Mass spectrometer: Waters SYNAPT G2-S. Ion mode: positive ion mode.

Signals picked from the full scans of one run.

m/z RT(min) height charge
521.322 16.16 4.4e2 -
311.308 16.16 3.0e2 -
499.312 16.16 2.3e2 -
521.817 16.17 2.3e2 -
279.090 16.17 4.7e2 -
620.431 16.17 2.4e2 -
653.902 16.17 2.2e2 -
576.399 16.17 3.9e2 -
587.359 16.17 3.5e2 -
653.897 16.17 2.9e2 -
126.971 16.18 2.1e2 -
541.263 16.18 3.0e2 -
499.306 16.18 4.2e2 -
576.404 16.19 3.6e2 1
524.258 16.19 3.0e2 -
402.013 16.19 2.6e2 -
133.063 16.19 2.2e2 -
631.389 16.19 3.6e2 -
411.015 16.20 2.8e2 -
300.160 16.20 2.1e2 -
361.230 16.21 4.7e2 -
599.322 16.21 2.3e2 -
99.512 16.21 2.2e2 -
136.061 16.21 2.3e2 -
362.234 16.21 2.2e2 -
631.380 16.21 4.4e2 -
531.403 16.21 2.4e2 -
936.562 16.22 2.5e2 -
533.380 16.22 4.6e2 -
400.303 16.22 4.4e2 -
356.275 16.22 3.7e2 -
384.278 16.22 3.6e2 -
619.307 16.23 3.1e2 -
401.305 16.23 3.5e2 -
240.139 16.23 2.2e2 -
635.272 16.23 2.1e2 -
177.161 16.23 3.3e2 -
595.308 16.23 2.7e2 -
311.308 16.23 2.5e2 -
544.335 16.23 2.4e2 -
576.401 16.24 3.6e2 -
199.071 16.24 3.5e2 -
361.232 16.24 3.4e2 -
125.985 16.24 3.3e2 -
622.329 16.24 2.4e2 -
499.348 16.25 2.8e2 -
97.968 16.25 2.4e2 -
471.326 16.26 2.7e2 -
137.986 16.26 3.0e2 -
171.147 16.26 2.8e2 -
214.916 16.26 2.2e2 -
489.354 16.26 4.2e2 -
118.064 16.26 2.6e2 -
405.252 16.27 4.3e2 -
471.320 16.27 2.1e2 -
141.982 16.27 3.6e2 -
279.086 16.28 2.8e2 -
489.356 16.29 2.4e2 -
133.930 16.29 3.1e2 -
566.353 16.29 2.7e2 -
437.472 16.29 2.5e2 -
99.512 16.30 2.2e2 -
357.165 16.33 2.1e2 -
524.257 16.33 2.5e2 -
105.069 16.33 3.5e2 -
124.086 16.34 2.9e2 -
383.276 16.35 2.6e2 -
499.349 16.35 3.7e2 -
531.395 16.36 2.1e2 -
444.321 16.36 2.1e2 -
621.323 16.37 3.4e2 -
115.957 16.37 3.2e2 -
556.265 16.38 3.5e2 -
569.292 16.38 2.2e2 -
335.119 16.38 4.1e2 -
135.926 16.38 2.6e2 -
272.257 16.38 2.9e2 -
535.391 16.38 2.4e2 -
311.310 16.39 4.5e2 -
105.069 16.39 3.6e2 -
341.089 16.39 3.1e2 -
512.810 16.39 2.8e2 -
460.775 16.39 2.1e2 -
635.276 16.39 2.1e2 -
399.244 16.39 4.0e2 -
437.471 16.39 2.6e2 -
920.547 16.39 2.2e2 -
1024.603 16.40 2.6e2 1
365.133 16.40 3.9e2 -
541.263 16.42 3.5e2 -
163.037 16.43 3.2e2 -
100.956 16.43 3.0e2 -
980.574 16.43 2.1e2 -
490.792 16.43 3.5e2 -
619.307 16.43 3.2e2 -
876.525 16.43 2.9e2 1
876.512 16.44 2.3e2 -
499.805 16.44 4.2e2 2
341.089 16.44 2.2e2 -
543.835 16.44 2.7e2 -
411.015 16.45 2.4e2 -
115.957 16.45 2.1e2 -
333.334 16.45 3.6e2 -
205.083 16.45 3.0e2 -
531.400 16.45 2.5e2 -
595.310 16.45 2.3e2 -
893.527 16.46 2.4e2 -
97.968 16.46 2.5e2 -
352.101 16.46 2.5e2 -
469.179 16.47 3.8e2 -
499.812 16.47 3.6e2 -
143.958 16.47 2.3e2 -
113.963 16.47 3.1e2 -
357.164 16.48 2.2e2 -
664.886 16.48 2.9e2 1
121.027 16.48 2.5e2 -
137.986 16.48 2.5e2 -
543.329 16.48 2.3e2 -
477.294 16.48 3.2e2 2
165.976 16.48 2.6e2 -
392.884 16.48 2.5e2 -
268.008 16.48 2.4e2 -
599.326 16.48 2.4e2 -
394.880 16.48 2.3e2 -
428.364 16.48 2.2e2 -
362.909 16.49 4.5e2 1
892.529 16.49 4.2e2 -
569.298 16.50 2.3e2 -
416.369 16.50 3.8e2 -
333.337 16.50 2.2e2 -
304.980 16.51 2.6e2 -
364.907 16.51 2.5e2 -
523.255 16.51 3.3e2 -
664.894 16.51 2.3e2 -
893.544 16.52 2.5e2 -
541.262 16.52 2.4e2 -
411.015 16.52 2.8e2 -
125.985 16.55 3.2e2 -
141.982 16.55 2.6e2 -
484.246 16.55 2.6e2 -
595.312 16.55 2.6e2 -
182.960 16.55 2.2e2 -
849.502 16.55 2.4e2 -
848.514 16.56 2.3e2 -
848.498 16.56 4.5e2 -
619.306 16.57 2.4e2 -
171.147 16.58 2.7e2 -
115.956 16.59 3.5e2 -
133.928 16.59 3.0e2 -
99.511 16.59 2.2e2 -
489.201 16.60 3.9e2 -
804.479 16.60 3.7e2 -
499.351 16.60 2.6e2 1
104.008 16.60 2.1e2 -
358.363 16.60 3.4e2 -
467.220 16.61 3.3e2 1
489.206 16.62 4.4e2 -
143.958 16.62 2.4e2 -
277.212 16.63 3.2e2 1
279.091 16.63 3.8e2 -
485.250 16.63 2.6e2 -
225.110 16.63 2.2e2 -
619.305 16.64 3.4e2 -
621.325 16.64 2.7e2 -
607.344 16.65 2.4e2 -
149.021 16.65 3.0e2 -
402.353 16.66 2.2e2 -
369.379 16.67 3.6e2 -
137.986 16.67 2.6e2 -
100.956 16.67 2.8e2 -
337.216 16.67 2.3e2 -
395.199 16.68 3.8e2 -
599.330 16.68 3.0e2 -
541.266 16.68 2.4e2 -
395.204 16.69 2.7e2 -
133.929 16.70 3.6e2 -
141.982 16.70 3.5e2 -
326.372 16.70 3.6e2 -
143.957 16.70 2.2e2 -
171.149 16.71 3.6e2 -
365.132 16.72 2.3e2 -
125.985 16.73 4.6e2 -
273.182 16.73 3.1e2 -
399.247 16.73 2.3e2 -
121.028 16.74 3.0e2 -
333.331 16.77 4.4e2 -
621.324 16.78 3.4e2 -
136.060 16.78 2.9e2 -
531.400 16.78 2.6e2 1
395.203 16.78 2.4e2 -
541.264 16.78 2.3e2 -
131.929 16.78 2.5e2 -
141.984 16.78 3.1e2 -
499.353 16.79 2.2e2 -
499.347 16.79 3.3e2 -
599.323 16.79 2.1e2 -
607.344 16.79 2.7e2 -
337.216 16.79 2.7e2 -
149.022 16.80 3.7e2 -
363.214 16.80 3.2e2 -
99.968 16.81 2.2e2 -
133.062 16.82 2.3e2 -
113.963 16.82 2.4e2 -
598.333 16.82 4.4e2 1
137.986 16.82 3.3e2 -
115.957 16.82 2.2e2 -
521.323 16.83 2.6e2 -
279.090 16.83 3.9e2 -
621.332 16.83 3.1e2 -
105.033 16.83 2.3e2 -
531.402 16.83 2.2e2 -
619.311 16.84 2.8e2 -
97.968 16.84 2.2e2 -
395.202 16.84 2.3e2 -
100.956 16.85 3.0e2 -
499.346 16.85 3.1e2 1
595.313 16.85 2.2e2 -
365.129 16.86 2.4e2 -
113.962 16.87 3.2e2 -
621.326 16.88 3.9e2 -
96.962 16.88 2.4e2 -
607.348 16.88 2.7e2 -
531.399 16.88 2.4e2 -
141.959 16.88 2.2e2 -
332.960 16.88 2.3e2 -
360.362 16.89 2.9e2 -
499.351 16.89 2.7e2 -
541.263 16.89 2.6e2 -
235.167 16.89 3.2e2 -
300.990 16.90 2.3e2 -
598.322 16.91 3.5e2 1
279.090 16.91 4.0e2 -
125.985 16.91 3.0e2 -
137.986 16.92 3.0e2 -
140.995 16.92 2.2e2 -
284.329 16.93 2.6e2 -
619.313 16.93 3.1e2 -
133.929 16.94 2.8e2 -
279.093 16.94 3.9e2 -
137.986 16.95 2.6e2 -
100.956 16.95 4.0e2 -
131.929 16.95 2.1e2 -
97.968 16.96 2.2e2 -
99.969 16.96 2.2e2 -
279.089 16.96 3.2e2 -
326.373 17.00 2.9e2 -
143.958 17.00 3.8e2 -
531.397 17.00 3.0e2 1
499.353 17.00 2.7e2 -
621.327 17.00 2.3e2 -
125.985 17.01 3.0e2 -
332.962 17.01 2.1e2 -
335.122 17.02 2.9e2 -
133.929 17.02 2.5e2 -
402.350 17.02 2.3e2 -
499.348 17.02 2.7e2 -
124.086 17.02 2.1e2 -
135.925 17.03 3.4e2 -
100.956 17.03 3.1e2 -
141.982 17.03 3.2e2 -
607.344 17.03 2.9e2 -
541.263 17.03 2.4e2 -
279.090 17.03 3.7e2 -
133.928 17.05 3.4e2 -
621.322 17.05 3.5e2 -
595.307 17.06 2.6e2 -
113.963 17.06 2.4e2 -
115.958 17.06 3.9e2 -
279.093 17.06 2.8e2 -
635.276 17.07 2.4e2 -
598.332 17.08 4.1e2 -
595.307 17.09 2.1e2 -
499.351 17.10 2.6e2 -
595.311 17.11 2.1e2 -
194.115 17.11 2.2e2 -
531.403 17.12 2.2e2 1
332.963 17.13 2.9e2 -
96.960 17.13 4.2e2 -
136.061 17.13 2.3e2 -
137.986 17.14 2.4e2 -
133.932 17.14 2.1e2 -
360.361 17.14 2.4e2 -
327.075 17.15 2.3e2 -
499.348 17.16 3.2e2 -
531.401 17.16 3.6e2 -
96.960 17.16 4.5e2 -
113.962 17.16 2.2e2 -
133.928 17.18 3.5e2 -
97.968 17.18 2.8e2 -
279.088 17.18 2.7e2 -
491.367 17.18 2.4e2 -
125.985 17.19 3.6e2 -
194.117 17.22 2.8e2 -
124.086 17.22 2.4e2 -
621.325 17.25 3.3e2 -
619.308 17.26 2.5e2 -
113.963 17.26 2.6e2 -
531.398 17.28 3.1e2 1
416.368 17.28 2.4e2 -
133.929 17.28 4.1e2 -
105.033 17.29 2.7e2 -
595.308 17.29 2.6e2 1
268.080 17.30 2.3e2 -
342.368 17.31 3.2e2 -
541.268 17.31 2.5e2 -
702.487 17.31 3.3e2 -
621.326 17.31 2.8e2 -
125.985 17.32 3.3e2 -
97.968 17.32 2.3e2 -
141.982 17.32 3.0e2 -
236.166 17.32 2.7e2 -
499.347 17.33 2.6e2 -
332.960 17.33 2.1e2 -
598.330 17.34 3.0e2 -
279.089 17.35 4.4e2 -
607.342 17.35 3.0e2 -
411.015 17.35 2.3e2 -
702.495 17.36 2.7e2 -
607.350 17.36 2.3e2 -
579.315 17.36 2.2e2 -
531.403 17.36 2.4e2 -
595.306 17.36 2.2e2 -
619.310 17.37 2.4e2 -
135.925 17.38 2.3e2 -
607.341 17.38 3.1e2 -
621.321 17.38 2.6e2 -
136.060 17.38 2.3e2 -
133.930 17.39 2.3e2 -
619.307 17.39 2.1e2 -
137.986 17.39 3.4e2 -
659.472 17.39 2.4e2 -
607.346 17.40 3.7e2 -
598.336 17.40 2.6e2 -
100.956 17.40 3.1e2 -
133.063 17.41 2.5e2 -
143.957 17.41 2.2e2 -
171.147 17.41 3.0e2 -
499.350 17.44 2.9e2 -
595.309 17.44 2.5e2 1
635.272 17.45 2.2e2 -
531.400 17.46 3.8e2 -
124.085 17.46 2.1e2 -
430.379 17.47 4.6e2 -
332.961 17.47 2.7e2 -
598.340 17.47 2.4e2 -
125.985 17.48 2.9e2 -
569.295 17.48 2.2e2 -
227.197 17.49 2.8e2 -
100.956 17.50 2.8e2 -
432.392 17.51 2.5e2 -
133.063 17.51 2.7e2 -
607.344 17.51 2.5e2 -
499.351 17.52 2.2e2 -
621.325 17.52 3.3e2 -
283.221 17.52 2.3e2 -
131.929 17.53 3.2e2 -
229.233 17.54 2.1e2 -
469.355 17.54 2.1e2 -
133.928 17.55 3.7e2 -
125.984 17.55 3.1e2 -
621.321 17.55 2.6e2 -
531.396 17.55 2.6e2 -
332.962 17.55 2.6e2 -
607.348 17.55 2.4e2 -
579.312 17.56 2.9e2 -
531.403 17.56 3.2e2 -
104.008 17.56 2.1e2 -
103.955 17.57 2.3e2 -
133.928 17.57 3.8e2 -
341.089 17.57 2.2e2 -
607.337 17.58 2.4e2 -
465.336 17.58 2.2e2 -
135.925 17.58 2.8e2 -
595.307 17.58 2.4e2 -
214.915 17.58 2.3e2 -
621.328 17.58 2.2e2 -
125.985 17.60 3.3e2 -
482.362 17.60 2.9e2 1
608.347 17.60 2.5e2 -
279.090 17.60 4.4e2 -
194.117 17.61 2.7e2 -
133.063 17.61 2.7e2 -
332.963 17.61 2.1e2 -
595.309 17.62 3.2e2 -
499.352 17.63 2.9e2 -
327.073 17.63 2.4e2 -
141.983 17.66 2.9e2 -
462.331 17.66 3.0e2 1
499.349 17.66 2.8e2 -
269.220 17.67 2.7e2 -
143.958 17.68 2.7e2 -
595.310 17.68 2.2e2 -
332.960 17.69 4.1e2 -
124.086 17.69 2.2e2 -
97.968 17.71 3.0e2 -
607.348 17.72 3.7e2 -
96.960 17.72 3.2e2 -
580.320 17.72 2.5e2 -
621.330 17.73 3.9e2 -
327.226 17.73 3.5e2 -
